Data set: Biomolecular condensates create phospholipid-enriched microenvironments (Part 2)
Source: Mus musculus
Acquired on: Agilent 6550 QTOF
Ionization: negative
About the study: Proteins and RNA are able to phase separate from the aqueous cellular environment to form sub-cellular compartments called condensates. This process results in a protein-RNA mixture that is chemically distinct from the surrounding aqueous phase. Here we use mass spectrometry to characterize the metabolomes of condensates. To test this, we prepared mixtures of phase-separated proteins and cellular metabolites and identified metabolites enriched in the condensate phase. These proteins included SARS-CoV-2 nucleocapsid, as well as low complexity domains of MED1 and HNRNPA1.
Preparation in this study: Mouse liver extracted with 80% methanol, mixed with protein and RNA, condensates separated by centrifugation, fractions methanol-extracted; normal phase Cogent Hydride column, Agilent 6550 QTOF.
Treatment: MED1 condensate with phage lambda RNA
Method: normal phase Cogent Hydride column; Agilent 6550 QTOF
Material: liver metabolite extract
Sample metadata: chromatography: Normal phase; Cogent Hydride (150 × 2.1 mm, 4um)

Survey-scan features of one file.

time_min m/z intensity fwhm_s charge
22.97 260.919 7.1e4 183 -
22.97 286.954 6.3e4 195 -
22.99 352.913 1.0e5 165 -
23.00 485.880 1.4e5 144 -
23.02 498.896 1.0e5 133 -
23.02 234.923 5.9e4 157 -
23.04 276.932 7.8e4 176 -
23.04 233.925 7.3e4 138 -
23.07 692.828 6.6e4 129 -
23.10 155.002 3.1e5 647 -
23.10 169.018 7.4e4 604 1
23.12 200.990 5.4e4 361 -
23.17 424.913 4.8e4 159 -
23.52 340.001 5.0e4 189 -
23.90 316.945 9.3e4 181 1
23.90 315.948 4.4e4 178 -
23.98 301.932 5.8e4 189 -
24.06 305.100 3.4e6 109 1
24.06 290.100 6.1e5 117 -
24.06 212.971 4.9e4 319 -
24.06 198.955 4.4e4 326 -
24.92 247.094 7.2e4 111 -
24.95 292.088 1.9e6 110 1
25.19 138.988 7.5e4 492 -
25.62 153.004 7.6e4 227 -
25.78 61.988 5.1e4 106 -
26.03 164.985 4.7e4 69 -
26.08 179.000 4.4e4 69 -
26.21 313.065 6.3e4 50 -
26.30 262.039 3.6e5 8 -
26.30 263.035 2.5e5 8 1
26.30 261.042 2.4e5 8 -
26.30 306.046 9.3e4 8 -
26.30 305.050 7.7e4 8 -
26.30 260.046 7.4e4 8 -
26.30 307.042 5.5e4 8 -
26.30 149.025 5.5e4 10 -
26.31 218.032 4.6e5 9 -
26.31 219.028 3.9e5 9 1
26.31 217.035 2.2e5 9 -
26.31 141.017 2.1e5 57 -
26.31 42.999 1.0e5 29 -
26.31 216.039 5.1e4 9 -
26.31 174.025 4.8e4 8 -
26.31 175.021 4.8e4 9 -
26.31 148.028 4.6e4 10 -
26.39 156.992 3.1e6 5 1
26.39 243.076 1.4e5 4 -
26.39 145.099 1.3e5 4 1
26.39 254.969 9.5e4 5 -
26.39 228.136 4.5e4 4 -
26.41 352.945 1.3e5 5 -
26.41 450.922 9.4e4 5 -
26.41 548.899 5.0e4 5 -
26.41 646.876 4.7e4 5 -
26.51 366.996 6.6e4 21 -
26.53 329.040 2.0e5 69 1
26.66 659.085 5.2e4 50 1
